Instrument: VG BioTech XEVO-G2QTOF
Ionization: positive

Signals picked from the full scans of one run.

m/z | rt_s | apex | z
249.183 | 338 | 6.6e2 | 1
492.242 | 338 | 9.0e2 | -
442.300 | 338 | 6.3e2 | -
594.242 | 338 | 1.7e3 | -
407.295 | 338 | 7.8e2 | -
492.234 | 338 | 6.7e2 | -
406.279 | 338 | 6.4e2 | -
551.229 | 338 | 1.0e3 | -
1072.500 | 338 | 6.3e2 | -
229.180 | 339 | 1.0e3 | -
365.143 | 339 | 8.5e2 | -
1071.494 | 339 | 9.2e2 | -
407.261 | 339 | 8.5e2 | -
435.251 | 339 | 1.8e3 | 1
584.229 | 339 | 1.1e3 | -
203.178 | 339 | 9.7e2 | -
301.214 | 339 | 6.7e2 | -
441.301 | 339 | 1.9e3 | 1
187.058 | 339 | 1.4e3 | -
535.237 | 339 | 6.9e2 | -
503.280 | 339 | 6.8e2 | -
574.272 | 339 | 8.7e2 | -
409.122 | 339 | 7.1e2 | -
525.256 | 339 | 7.0e2 | -
471.272 | 339 | 5.9e2 | -
484.321 | 339 | 5.6e2 | -
367.127 | 339 | 7.8e2 | -
722.345 | 339 | 1.2e3 | 1
547.239 | 339 | 7.0e2 | -
594.233 | 339 | 5.7e2 | -
409.138 | 340 | 1.9e3 | 1
441.303 | 340 | 1.6e3 | -
435.263 | 340 | 1.2e3 | -
1236.551 | 340 | 1.1e3 | -
535.217 | 340 | 6.9e2 | -
454.275 | 340 | 6.7e2 | -
439.284 | 340 | 8.3e2 | -
584.229 | 340 | 6.7e2 | -
484.314 | 340 | 6.7e2 | -
287.236 | 340 | 6.3e2 | -
407.255 | 340 | 1.0e3 | -
594.308 | 340 | 1.8e3 | 1
571.185 | 340 | 1.2e3 | -
1074.510 | 340 | 1.0e3 | -
467.243 | 340 | 5.7e2 | -
722.335 | 340 | 1.2e3 | -
1074.527 | 340 | 8.2e2 | 1
893.449 | 340 | 6.9e2 | -
547.256 | 340 | 8.2e2 | 1
454.260 | 340 | 7.6e2 | 1
111.020 | 340 | 6.5e2 | -
259.205 | 340 | 6.2e2 | -
409.135 | 340 | 1.8e3 | -
1073.510 | 340 | 1.8e3 | -
576.298 | 340 | 1.1e3 | -
109.028 | 340 | 9.5e2 | -
553.175 | 340 | 8.8e2 | -
365.139 | 340 | 8.0e2 | -
526.268 | 340 | 7.5e2 | -
127.038 | 340 | 1.7e3 | -
426.307 | 341 | 1.5e3 | -
535.228 | 341 | 1.4e3 | -
169.049 | 341 | 1.1e3 | -
467.313 | 341 | 9.6e2 | -
576.312 | 341 | 7.2e2 | -
444.319 | 341 | 1.8e3 | -
453.254 | 341 | 9.7e2 | -
367.121 | 341 | 7.7e2 | -
1055.509 | 341 | 7.4e2 | -
145.049 | 341 | 6.8e2 | -
467.234 | 341 | 6.3e2 | -
158.960 | 341 | 7.1e2 | -
299.169 | 341 | 5.5e2 | -
453.270 | 341 | 1.2e3 | -
1236.540 | 341 | 1.0e3 | 1
408.296 | 341 | 1.3e3 | -
259.207 | 341 | 7.7e2 | -
1031.521 | 341 | 5.6e2 | -
548.316 | 341 | 9.8e2 | -
1006.542 | 341 | 8.9e2 | 1
389.286 | 342 | 9.3e2 | -
595.240 | 342 | 7.6e2 | -
1073.545 | 342 | 7.2e2 | -
467.322 | 342 | 1.0e3 | -
409.138 | 342 | 9.1e2 | -
827.449 | 342 | 8.0e2 | -
486.244 | 342 | 7.2e2 | -
549.255 | 342 | 5.6e2 | -
647.387 | 342 | 8.7e2 | 1
583.215 | 342 | 6.1e2 | -
311.237 | 342 | 5.6e2 | -
1073.491 | 342 | 6.6e2 | -
647.376 | 342 | 6.5e2 | 1
303.229 | 342 | 6.4e2 | -
524.261 | 342 | 1.8e3 | -
769.398 | 342 | 9.0e2 | -
548.331 | 342 | 8.7e2 | -
785.413 | 342 | 8.6e2 | -
259.204 | 342 | 8.3e2 | -
299.159 | 342 | 7.8e2 | -
709.348 | 342 | 7.2e2 | -
1103.494 | 342 | 5.9e2 | 1
435.255 | 342 | 5.6e2 | -
1088.473 | 342 | 1.3e3 | -
535.239 | 342 | 7.2e2 | -
809.433 | 343 | 6.9e2 | -
253.194 | 343 | 1.6e3 | -
1007.532 | 343 | 1.3e3 | -
1235.593 | 343 | 9.7e2 | -
467.240 | 343 | 8.1e2 | -
809.423 | 343 | 6.3e2 | -
1251.631 | 343 | 6.2e2 | -
751.387 | 343 | 5.9e2 | -
452.250 | 343 | 5.6e2 | -
653.335 | 343 | 1.5e3 | -
828.440 | 343 | 8.9e2 | 1
806.334 | 343 | 7.4e2 | 1
187.062 | 343 | 7.0e2 | -
826.407 | 343 | 5.7e2 | -
483.309 | 343 | 5.6e2 | -
1351.632 | 343 | 1.9e3 | -
486.257 | 343 | 1.9e3 | -
273.221 | 343 | 1.6e3 | -
171.101 | 343 | 1.3e3 | -
750.372 | 343 | 1.3e3 | -
253.190 | 343 | 1.1e3 | -
1334.602 | 343 | 1.1e3 | 1
1497.733 | 343 | 8.4e2 | 1
470.265 | 343 | 8.4e2 | -
1269.630 | 343 | 7.8e2 | 1
535.235 | 343 | 7.4e2 | 1
519.333 | 343 | 1.4e3 | -
1088.519 | 343 | 1.3e3 | 1
251.179 | 343 | 9.7e2 | -
444.309 | 343 | 8.9e2 | -
433.234 | 343 | 8.9e2 | -
187.096 | 343 | 8.5e2 | -
459.319 | 343 | 7.7e2 | 1
635.321 | 343 | 7.6e2 | 1
408.295 | 343 | 7.3e2 | -
827.450 | 343 | 7.3e2 | -
524.274 | 343 | 7.2e2 | -
1253.631 | 343 | 6.5e2 | 1
703.331 | 343 | 6.5e2 | -
1498.712 | 343 | 6.0e2 | -
548.323 | 343 | 1.0e3 | -
237.163 | 343 | 9.7e2 | -
229.178 | 343 | 6.9e2 | -
653.314 | 343 | 6.2e2 | -
551.283 | 343 | 1.1e3 | -
826.428 | 343 | 9.7e2 | -
812.456 | 343 | 7.0e2 | 1
256.212 | 343 | 6.0e2 | -
805.345 | 345 | 1.5e3 | 1
231.049 | 345 | 9.7e2 | -
290.085 | 345 | 7.4e2 | -
812.437 | 345 | 9.9e2 | 1
459.301 | 345 | 9.9e2 | -
690.373 | 345 | 1.0e3 | 1
590.285 | 345 | 6.2e2 | -
749.353 | 345 | 1.1e3 | -
532.219 | 345 | 7.6e2 | -
290.089 | 345 | 6.2e2 | -
769.402 | 345 | 1.2e3 | -
690.346 | 345 | 8.0e2 | -
273.225 | 345 | 7.3e2 | -
281.158 | 345 | 6.4e2 | -
177.053 | 345 | 5.6e2 | -
1352.569 | 345 | 8.9e2 | -
485.247 | 345 | 8.1e2 | -
533.224 | 345 | 6.1e2 | -
452.245 | 346 | 8.5e2 | -
1335.608 | 346 | 6.5e2 | -
229.182 | 346 | 7.7e2 | -
406.275 | 346 | 7.6e2 | -
249.185 | 346 | 1.4e3 | -
1333.602 | 346 | 1.7e3 | -
203.179 | 346 | 1.1e3 | -
175.146 | 346 | 6.8e2 | -
171.098 | 346 | 1.1e3 | -
1073.500 | 346 | 9.7e2 | -
590.285 | 346 | 6.5e2 | -
1187.464 | 346 | 5.9e2 | -
1036.479 | 346 | 1.3e3 | -
463.263 | 346 | 8.3e2 | -
570.224 | 346 | 7.2e2 | -
550.210 | 347 | 1.9e3 | -
689.342 | 347 | 6.6e2 | -
767.401 | 347 | 1.3e3 | -
365.140 | 347 | 5.9e2 | -
265.159 | 347 | 5.7e2 | -
1116.441 | 347 | 6.9e2 | -
1073.528 | 347 | 9.2e2 | -
1352.589 | 347 | 9.2e2 | -
471.268 | 347 | 5.8e2 | -
1073.482 | 347 | 1.0e3 | -
405.289 | 347 | 8.9e2 | -
287.240 | 347 | 7.8e2 | -
203.178 | 347 | 5.9e2 | -
1018.442 | 347 | 5.6e2 | -
551.241 | 347 | 5.6e2 | -
1097.419 | 347 | 1.3e3 | 1
488.274 | 347 | 1.0e3 | -
171.102 | 347 | 8.0e2 | -
630.292 | 347 | 5.8e2 | -
513.195 | 347 | 1.6e3 | 1
1115.419 | 347 | 1.4e3 | 1
1134.422 | 347 | 1.0e3 | 1
1098.453 | 347 | 6.4e2 | -
287.233 | 347 | 5.8e2 | -
217.195 | 347 | 9.2e2 | -
1152.421 | 347 | 8.9e2 | -
235.204 | 347 | 6.3e2 | -
1115.435 | 348 | 1.6e3 | 1
416.226 | 348 | 1.1e3 | -
570.244 | 348 | 6.9e2 | -
1073.500 | 348 | 1.9e3 | -
735.310 | 348 | 1.3e3 | -
301.178 | 348 | 1.2e3 | 1
999.447 | 348 | 1.1e3 | -
1097.394 | 348 | 1.0e3 | -
1333.622 | 348 | 9.9e2 | -
1098.412 | 348 | 9.8e2 | -
973.532 | 348 | 8.1e2 | 1
1092.522 | 348 | 6.4e2 | -
459.316 | 348 | 9.1e2 | -
177.054 | 348 | 6.5e2 | -
434.235 | 348 | 1.7e3 | -
1173.462 | 348 | 9.9e2 | -
171.094 | 348 | 7.6e2 | -
706.349 | 348 | 5.6e2 | -
1017.495 | 348 | 1.4e3 | 1
1017.441 | 348 | 1.1e3 | -
416.233 | 348 | 9.2e2 | -
1097.432 | 348 | 1.7e3 | -
1091.483 | 348 | 1.6e3 | 1
1073.526 | 348 | 1.4e3 | -
534.211 | 348 | 7.4e2 | -
974.526 | 348 | 7.0e2 | -
1000.443 | 348 | 5.9e2 | -
301.181 | 348 | 1.5e3 | -
570.221 | 348 | 1.3e3 | -
973.548 | 348 | 7.2e2 | -
1037.470 | 348 | 6.6e2 | -
1173.478 | 348 | 1.3e3 | -
767.385 | 348 | 1.2e3 | -
999.462 | 348 | 1.0e3 | -
937.502 | 348 | 7.0e2 | 1
284.170 | 348 | 6.0e2 | -
765.370 | 348 | 1.3e3 | -
1333.574 | 348 | 1.2e3 | -
1153.494 | 348 | 8.0e2 | -
287.238 | 348 | 5.7e2 | -
1097.451 | 349 | 1.0e3 | -
1056.497 | 349 | 7.3e2 | -
1154.471 | 349 | 6.1e2 | -
612.285 | 349 | 5.8e2 | -
1349.609 | 349 | 5.7e2 | -
570.231 | 349 | 1.7e3 | -
1135.449 | 349 | 1.6e3 | -
705.349 | 349 | 1.5e3 | -
1333.603 | 349 | 1.2e3 | 1
301.217 | 349 | 8.1e2 | -
1019.475 | 349 | 6.8e2 | 1
766.369 | 349 | 6.2e2 | -
1413.095 | 349 | 5.8e2 | -
442.310 | 349 | 9.0e2 | -
973.512 | 349 | 7.1e2 | -
440.285 | 349 | 6.8e2 | -
1404.076 | 349 | 5.9e2 | -
1116.440 | 349 | 1.1e3 | 1
630.299 | 349 | 7.2e2 | -
1018.470 | 349 | 1.4e3 | -
1097.424 | 349 | 1.4e3 | -
705.339 | 349 | 1.4e3 | -
1351.599 | 349 | 1.2e3 | -
382.139 | 349 | 1.0e3 | -
1037.496 | 349 | 9.2e2 | -
1055.461 | 349 | 8.2e2 | -
1038.478 | 349 | 5.8e2 | -
301.179 | 349 | 1.6e3 | -
1333.585 | 349 | 1.1e3 | -
955.520 | 349 | 8.7e2 | -
1169.949 | 350 | 9.3e2 | -
765.360 | 350 | 9.2e2 | -
1056.471 | 350 | 5.7e2 | -
602.252 | 350 | 5.7e2 | -
124.080 | 350 | 5.6e2 | -
265.158 | 350 | 1.2e3 | -
1154.465 | 350 | 7.7e2 | -
471.261 | 350 | 7.5e2 | -
1074.496 | 350 | 6.8e2 | -
319.189 | 350 | 6.0e2 | -
1404.597 | 350 | 5.7e2 | 1
1135.464 | 350 | 1.1e3 | -
1055.495 | 350 | 1.8e3 | -
707.364 | 350 | 9.0e2 | 1
767.369 | 350 | 6.8e2 | -
937.492 | 350 | 6.0e2 | -
151.075 | 350 | 7.9e2 | -
1351.638 | 350 | 7.2e2 | -
937.513 | 350 | 8.2e2 | 1
124.084 | 350 | 7.9e2 | -
991.547 | 350 | 6.0e2 | 1
533.201 | 350 | 9.5e2 | -
1018.475 | 350 | 9.5e2 | -
442.303 | 350 | 8.3e2 | -
602.265 | 350 | 7.1e2 | -
1092.545 | 350 | 6.7e2 | -
767.382 | 350 | 5.7e2 | -
1037.482 | 351 | 1.1e3 | -
735.305 | 351 | 1.6e3 | -
1115.411 | 351 | 6.2e2 | -
1135.446 | 351 | 1.2e3 | -
107.085 | 351 | 8.7e2 | -
1413.097 | 351 | 6.5e2 | 1
1055.527 | 351 | 6.0e2 | -
416.234 | 351 | 6.1e2 | -
452.253 | 351 | 1.4e3 | -
1018.479 | 351 | 8.6e2 | -
439.292 | 351 | 5.8e2 | -
1056.510 | 351 | 5.6e2 | -
488.272 | 351 | 1.5e3 | -
1169.991 | 351 | 6.4e2 | -
1135.460 | 352 | 1.0e3 | -
171.096 | 352 | 6.9e2 | -
630.294 | 352 | 6.1e2 | -
1055.503 | 352 | 1.5e3 | -
126.099 | 352 | 9.5e2 | -
1351.616 | 352 | 7.2e2 | -
955.525 | 352 | 6.3e2 | -
938.508 | 352 | 6.0e2 | -
124.082 | 352 | 5.8e2 | -
574.283 | 352 | 5.9e2 | -
1037.488 | 352 | 8.9e2 | -
736.308 | 352 | 5.9e2 | -
1351.598 | 352 | 6.0e2 | -
1055.485 | 352 | 1.3e3 | -
955.502 | 352 | 6.0e2 | -
471.269 | 352 | 7.8e2 | -
425.305 | 352 | 7.3e2 | -
1092.515 | 353 | 8.6e2 | -
1074.505 | 353 | 7.7e2 | -
1170.964 | 353 | 5.6e2 | -
171.091 | 353 | 9.6e2 | -
1153.433 | 353 | 6.7e2 | -
1017.452 | 353 | 5.7e2 | -
570.236 | 353 | 1.1e3 | -
301.188 | 353 | 8.0e2 | -
452.251 | 353 | 9.1e2 | -
533.209 | 353 | 5.6e2 | -
423.289 | 353 | 1.6e3 | 1
265.156 | 353 | 7.3e2 | -
735.325 | 353 | 6.6e2 | -
1055.480 | 353 | 8.7e2 | 1
425.304 | 353 | 8.3e2 | 1
449.234 | 353 | 1.5e3 | -
407.298 | 353 | 6.4e2 | -
513.195 | 353 | 5.9e2 | -
1134.429 | 354 | 8.9e2 | -
623.194 | 354 | 7.2e2 | 1
1152.440 | 354 | 1.5e3 | 1
602.262 | 354 | 1.0e3 | -
735.310 | 354 | 1.1e3 | -
1134.467 | 354 | 7.5e2 | -
1055.506 | 354 | 6.7e2 | -
452.258 | 354 | 8.3e2 | -
1055.490 | 354 | 8.1e2 | -
1133.453 | 354 | 1.9e3 | -
425.309 | 354 | 5.7e2 | -
535.286 | 355 | 8.1e2 | -
525.271 | 355 | 7.1e2 | -
1173.472 | 355 | 6.3e2 | 1
1072.472 | 355 | 8.2e2 | -
550.212 | 355 | 7.8e2 | -
705.349 | 355 | 6.0e2 | -
1133.470 | 355 | 8.7e2 | -
1151.484 | 355 | 1.1e3 | -
1151.416 | 355 | 6.2e2 | 1
471.262 | 355 | 5.9e2 | -
269.226 | 355 | 1.5e3 | 1
1035.463 | 355 | 6.4e2 | -
763.361 | 355 | 6.1e2 | -
265.160 | 355 | 6.1e2 | -
1133.446 | 355 | 8.9e2 | -
1152.448 | 355 | 8.4e2 | -
201.165 | 356 | 6.5e2 | -
602.271 | 356 | 5.6e2 | -
535.287 | 356 | 7.4e2 | -
733.380 | 356 | 6.4e2 | -
269.231 | 356 | 1.1e3 | -
602.259 | 356 | 6.7e2 | -
423.283 | 356 | 6.2e2 | -
487.281 | 356 | 9.5e2 | -
763.350 | 356 | 8.9e2 | 1
439.282 | 356 | 5.9e2 | -
1090.532 | 357 | 7.5e2 | -
283.168 | 357 | 1.0e3 | -
488.271 | 357 | 5.9e2 | -
569.236 | 357 | 1.3e3 | -
